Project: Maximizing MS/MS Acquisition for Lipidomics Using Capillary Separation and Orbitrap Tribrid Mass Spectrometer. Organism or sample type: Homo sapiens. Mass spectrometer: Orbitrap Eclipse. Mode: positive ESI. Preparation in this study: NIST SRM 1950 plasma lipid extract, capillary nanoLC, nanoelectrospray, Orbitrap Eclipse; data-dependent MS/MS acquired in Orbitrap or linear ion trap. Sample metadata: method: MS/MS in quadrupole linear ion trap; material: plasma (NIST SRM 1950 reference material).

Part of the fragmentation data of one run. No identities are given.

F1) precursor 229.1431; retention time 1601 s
> 15 %	69.004, 100.047
≤ 15 %	54.998, 56.952, 66.903, 71.070, 87.962, 95.062, 104.953, 108.023, 111.067, 114.059, 115.106, 123.139, 142.064, 151.001, 187.087, 201.225

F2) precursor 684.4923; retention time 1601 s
> 15 %	73.027, 355.164, 359.052, 429.020, 498.344, 499.241, 554.480, 555.489, 610.454, 611.409, 667.536
≤ 15 %	239.070, 299.033, 341.027, 429.487, 497.263, 553.299, 667.007

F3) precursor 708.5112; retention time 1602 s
> 15 %	495.297, 496.252, 551.357, 552.407, 608.515, 664.474
≤ 15 %	439.226, 440.299, 551.949, 607.481, 608.072, 663.431

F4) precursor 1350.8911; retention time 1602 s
> 15 %	685.523, 686.540, 687.515, 688.493

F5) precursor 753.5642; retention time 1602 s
> 15 %	183.985
≤ 15 %	570.549

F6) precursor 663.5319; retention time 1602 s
> 15 %	440.445, 441.349, 495.260, 496.209, 551.039, 551.854, 607.132, 607.723
≤ 15 %	383.883, 385.019, 439.829, 443.688, 497.418, 553.368, 606.544

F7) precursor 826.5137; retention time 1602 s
> 15 %	86.099, 184.083, 185.093, 198.036, 685.478
≤ 15 %	100.859, 104.128, 125.021, 162.841, 185.901, 199.052, 279.233, 502.300, 504.221, 506.398, 685.178, 686.037, 767.485

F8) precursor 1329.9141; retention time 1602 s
> 15 %	495.344, 496.325, 497.260, 498.322, 551.331, 552.386, 553.387, 554.419, 608.459, 609.420, 610.357
≤ 15 %	439.263, 440.085, 440.410, 441.180, 551.858, 607.407, 664.398

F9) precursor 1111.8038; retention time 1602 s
> 15 %	449.351, 685.463
≤ 15 %	184.010, 363.069, 444.151, 578.552, 587.472, 687.593, 742.694, 827.842, 987.868, 1067.777, 1083.415, 1084.352

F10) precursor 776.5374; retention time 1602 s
> 15 %	114.016, 146.886, 184.060, 387.312, 495.308, 551.384, 571.560, 593.569, 607.395, 663.420, 717.582
≤ 15 %	92.952, 95.022, 185.098, 186.110, 359.286, 439.158, 652.547

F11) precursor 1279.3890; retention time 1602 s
> 15 %	356.771, 384.766, 400.142, 400.666, 426.807, 468.791, 510.051, 510.721, 525.919, 552.929, 585.060, 741.052, 813.095, 841.037, 854.947, 896.893, 925.072, 1085.262

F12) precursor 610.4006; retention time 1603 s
> 15 %	441.234, 442.255, 497.338, 498.315, 554.384
≤ 15 %	299.098, 355.057, 384.159, 385.170, 386.103, 440.218, 496.353, 499.335, 553.374

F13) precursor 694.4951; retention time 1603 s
> 15 %	496.280, 497.254, 552.296, 553.341, 608.331, 609.445, 665.522
≤ 15 %	201.148, 334.037, 440.110, 441.188, 495.293, 497.606, 551.277, 597.640, 608.715, 664.385, 665.998

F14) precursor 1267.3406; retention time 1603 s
> 15 %	413.127, 415.336, 428.828, 497.820, 499.031, 513.937, 527.814, 539.944, 622.770, 625.710, 653.921, 719.109, 781.012, 814.981, 816.860, 883.089, 913.340, 943.358

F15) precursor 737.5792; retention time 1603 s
> 15 %	75.077, 184.081, 495.268, 496.359, 551.349, 552.378, 607.436, 608.422, 664.509
≤ 15 %	185.090, 186.010, 439.268, 440.234, 609.043, 663.492

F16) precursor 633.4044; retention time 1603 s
> 15 %	66.882, 96.976, 98.098, 108.977, 115.091, 123.123, 216.216, 284.790, 296.337, 313.273, 314.241, 325.757, 356.245, 384.675, 406.182, 432.725, 541.206, 604.694

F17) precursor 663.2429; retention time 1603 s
> 15 %	440.213, 441.157, 495.248, 496.160, 551.168, 551.832, 607.146, 607.745
≤ 15 %	383.742, 384.368, 384.881, 385.703, 439.527, 442.448, 443.480, 497.461, 550.818, 553.389

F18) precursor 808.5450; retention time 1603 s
> 15 %	147.022, 184.105, 603.613, 625.571, 749.630
≤ 15 %	71.091, 125.077, 465.269

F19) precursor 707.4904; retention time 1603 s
> 15 %	495.287, 551.375, 607.468, 663.529
≤ 15 %	184.077, 439.236

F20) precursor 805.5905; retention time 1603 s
> 15 %	142.033, 495.303, 496.323, 551.329, 552.347, 607.486, 608.448, 622.615, 664.469
≤ 15 %	86.052, 88.117, 143.002, 146.955, 184.038, 439.253, 440.262, 663.502, 746.576

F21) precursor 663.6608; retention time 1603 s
> 15 %	441.940, 495.192, 496.074, 551.167, 551.814, 607.196, 607.820
≤ 15 %	383.689, 384.341, 385.264, 494.783, 497.312, 550.825

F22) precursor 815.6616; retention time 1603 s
> 15 %	183.986, 185.050, 186.122
≤ 15 %	124.985, 146.936, 187.218, 214.061, 502.318, 503.493, 506.130, 506.439, 507.432, 526.302, 633.493, 757.584

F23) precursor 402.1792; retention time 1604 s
> 15 %	149.102, 167.071, 168.966, 221.052, 223.042, 225.088, 225.985, 226.995, 229.135, 238.968, 241.015, 295.004, 297.158, 299.098, 300.845, 315.028
≤ 15 %	91.012, 240.003

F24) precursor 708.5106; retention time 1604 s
> 15 %	496.340, 497.307, 552.385, 553.401, 569.572, 608.435, 609.476, 665.534
≤ 15 %	216.220, 285.200, 391.743, 484.915, 495.350, 497.784, 533.476, 552.008, 610.057, 641.154

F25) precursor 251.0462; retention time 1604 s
> 15 %	57.028, 58.931, 95.039, 95.988, 101.113, 104.959, 152.944, 154.034, 174.974, 196.126, 210.228, 224.110, 234.052, 235.056
≤ 15 %	59.988, 98.975, 149.873, 175.956

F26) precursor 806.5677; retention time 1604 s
> 15 %	184.081
≤ 15 %	86.033, 124.954, 142.115, 495.339, 496.342, 497.318, 551.401, 552.388, 553.385, 608.434, 609.408, 623.545, 664.438, 665.511

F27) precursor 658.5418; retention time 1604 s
> 15 %	84.032, 95.042, 97.043, 106.977, 109.069, 133.149, 135.090, 161.127, 201.084, 285.316, 287.195, 338.134, 339.248, 340.183, 359.231, 360.243, 424.656
≤ 15 %	268.219

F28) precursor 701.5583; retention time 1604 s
> 15 %	70.997, 85.105, 184.112, 561.566
≤ 15 %	81.042, 86.103, 88.976, 97.004, 99.089, 109.068, 184.991, 225.160, 337.255, 338.298, 562.142

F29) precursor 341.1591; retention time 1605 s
> 15 %	55.018, 73.010, 91.124, 99.011
≤ 15 %	56.930, 71.036, 74.995, 81.002, 95.099, 189.017, 225.190, 323.093, 324.797, 325.155

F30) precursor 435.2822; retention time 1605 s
> 15 %	56.954, 99.084, 109.123, 111.096, 123.110, 131.064, 168.116, 184.090, 199.205, 202.100, 249.207, 284.157, 285.143, 326.284, 335.098, 335.986, 406.982, 417.397

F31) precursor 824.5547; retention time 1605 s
> 15 %	184.049, 767.520
≤ 15 %	86.037, 104.057, 162.981, 164.955, 185.220, 198.043, 284.980, 502.524, 506.401, 603.580, 643.518, 685.390, 685.758, 766.604

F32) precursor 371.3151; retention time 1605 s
> 15 %	73.062, 90.966, 93.007, 110.993, 111.985, 129.146, 147.129, 151.039, 270.904, 285.026, 287.071, 301.013, 355.129, 357.175
≤ 15 %	75.008, 130.059, 148.937, 169.080

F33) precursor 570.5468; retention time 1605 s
> 15 %	70.998, 89.089, 95.081, 97.133, 133.075, 184.076, 309.305
≤ 15 %	67.062, 68.952, 84.982, 101.065, 109.128, 299.234, 369.214, 383.141, 488.884, 498.434, 516.334

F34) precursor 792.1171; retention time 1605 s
> 15 %	184.024
≤ 15 %	81.047, 85.998, 99.096, 104.976, 185.057, 185.933, 187.031, 383.027, 429.413, 495.530, 551.495, 651.429, 651.747, 663.526, 686.476, 714.315, 730.053

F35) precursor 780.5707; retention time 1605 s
> 15 %	184.092
≤ 15 %	85.993, 118.122, 146.927, 575.457, 575.776, 597.506, 721.530

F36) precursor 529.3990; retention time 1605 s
> 15 %	184.042, 511.473
≤ 15 %	258.087

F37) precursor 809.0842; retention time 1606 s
> 15 %	86.050, 146.946, 184.079, 604.599, 626.662, 750.580
≤ 15 %	70.939, 109.057, 125.034, 147.961, 185.089, 466.161, 603.541, 625.604, 749.586

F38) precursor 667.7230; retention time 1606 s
> 15 %	442.163, 497.234, 498.292, 499.288, 553.352, 554.356, 555.366, 610.343, 611.460
≤ 15 %	184.133, 327.286, 440.154, 441.269, 443.005, 443.384, 496.194, 497.683, 610.746

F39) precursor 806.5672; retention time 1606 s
> 15 %	142.164, 184.106, 495.365, 496.306, 551.359, 552.296, 607.455, 608.411, 622.576, 664.501
≤ 15 %	86.078, 439.221, 440.196, 502.268, 506.458, 552.878, 663.432, 746.579

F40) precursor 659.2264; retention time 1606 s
> 15 %	100.085, 101.131, 105.088, 117.005, 133.080, 155.895, 267.125, 285.241, 337.242, 338.158, 339.239, 340.117, 450.954, 467.130, 475.921, 534.751, 574.991, 612.294

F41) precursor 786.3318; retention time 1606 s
> 15 %	87.930, 126.104, 183.835, 185.957
≤ 15 %	88.927, 525.373, 526.400, 605.610

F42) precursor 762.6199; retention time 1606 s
> 15 %	184.089, 185.023
≤ 15 %	124.986, 186.049, 762.614

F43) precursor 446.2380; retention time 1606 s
> 15 %	73.050, 91.010, 99.077, 149.022, 166.908, 203.060, 204.098, 205.044, 341.919, 358.958, 359.921
≤ 15 %	74.071, 92.076, 139.000, 150.031, 240.106, 343.920, 430.148

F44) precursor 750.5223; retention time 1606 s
> 15 %	146.952, 184.003, 603.645, 625.579
≤ 15 %	67.000, 70.978, 81.010, 95.106, 109.124, 123.071, 185.041, 465.274

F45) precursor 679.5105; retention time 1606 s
> 15 %	184.111, 185.095, 209.077, 228.191, 435.338, 452.096, 453.134, 661.585
≤ 15 %	135.177, 309.255, 309.791, 337.206, 436.215, 452.728, 455.297, 511.191, 532.235, 569.289

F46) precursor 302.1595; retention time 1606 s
> 15 %	98.984
≤ 15 %	54.918, 67.100, 68.895, 81.069, 83.037, 95.096, 102.019, 105.138, 107.054, 109.137, 123.142, 124.923, 140.992, 163.105, 202.033, 213.164, 285.067

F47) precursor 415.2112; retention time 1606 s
> 15 %	119.114, 120.093
≤ 15 %	73.005, 91.042, 92.090, 98.992, 128.955, 132.949, 135.076, 151.107, 177.148, 202.191, 204.845, 216.205, 255.043, 344.837, 346.188, 360.270

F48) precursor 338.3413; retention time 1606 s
> 15 %	54.917, 57.013, 58.935, 67.045, 69.050, 71.015, 81.061, 83.018, 85.070, 95.040, 109.086, 123.083, 135.040, 137.105, 147.109, 150.989, 221.207, 249.085

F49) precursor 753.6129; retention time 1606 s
> 15 %	184.054, 185.100
≤ 15 %	86.053, 186.117, 570.552

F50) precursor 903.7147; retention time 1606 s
> 15 %	85.988, 184.040, 267.110, 299.924, 301.008, 502.242, 564.307, 625.034, 786.300, 786.772
≤ 15 %	184.841, 263.856, 282.189, 448.997, 475.312, 476.483, 516.913, 603.697

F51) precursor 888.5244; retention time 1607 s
> 15 %	86.034, 184.016, 241.986, 260.033, 282.067, 285.873, 443.293, 502.358, 506.462, 524.377, 580.152, 603.613
≤ 15 %	194.838, 293.233, 447.260, 558.227, 562.466, 844.653

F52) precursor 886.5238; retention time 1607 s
> 15 %	86.105, 183.983, 267.988, 283.965, 350.263, 363.032, 469.061, 502.409, 503.243, 506.292, 516.561, 534.260, 574.326, 590.359, 603.253, 603.625, 732.402, 751.269

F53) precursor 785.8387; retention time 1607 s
> 15 %	86.989, 88.954, 99.108, 100.013, 125.840, 126.864, 502.395, 506.438, 524.408
≤ 15 %	86.055, 92.000, 94.894, 102.026, 104.958, 107.143, 127.919, 185.843, 341.397

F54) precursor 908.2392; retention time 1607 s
> 15 %	268.827, 282.149, 299.139, 305.882, 306.218, 306.760, 354.991, 358.958, 359.776, 891.669
≤ 15 %	103.977, 466.480, 572.286, 646.915, 759.047, 760.416, 774.447, 824.337

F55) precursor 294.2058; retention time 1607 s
> 15 %	56.984, 161.099, 164.880, 221.149
≤ 15 %	58.991, 70.948, 101.123, 102.059, 156.995, 171.101, 175.092, 178.963, 202.818, 203.138, 222.010, 238.052, 248.109, 277.277

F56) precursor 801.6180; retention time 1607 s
> 15 %	184.057, 198.058
≤ 15 %	86.049, 138.976, 185.033, 186.104, 199.057, 381.364, 502.363, 572.801

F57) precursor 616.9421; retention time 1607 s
> 15 %	356.663, 357.111, 385.146, 398.916, 399.430, 399.806, 426.697, 427.119, 441.930, 468.864, 483.884, 510.998, 525.676, 526.120, 552.916
≤ 15 %	371.786, 383.862, 400.115

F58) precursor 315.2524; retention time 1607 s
> 15 %	54.943, 56.961, 69.050, 70.992, 80.989, 91.031, 92.009, 111.077, 121.113, 139.140, 148.958, 149.960, 151.138, 185.040, 203.114, 225.143, 226.071, 227.134

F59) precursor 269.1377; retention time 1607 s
> 15 %	57.037, 71.002, 99.026, 100.103
≤ 15 %	44.943, 55.921, 69.097, 69.951, 80.931, 88.003, 94.977, 96.995, 108.997, 109.921, 114.076, 149.004, 167.864, 227.912

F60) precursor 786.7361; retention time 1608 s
> 15 %	86.872, 87.902, 88.877, 93.909, 99.979, 185.902, 524.418, 525.424, 604.601
≤ 15 %	90.003, 101.019, 106.077, 107.074, 127.100, 502.365, 503.377, 506.456, 507.450
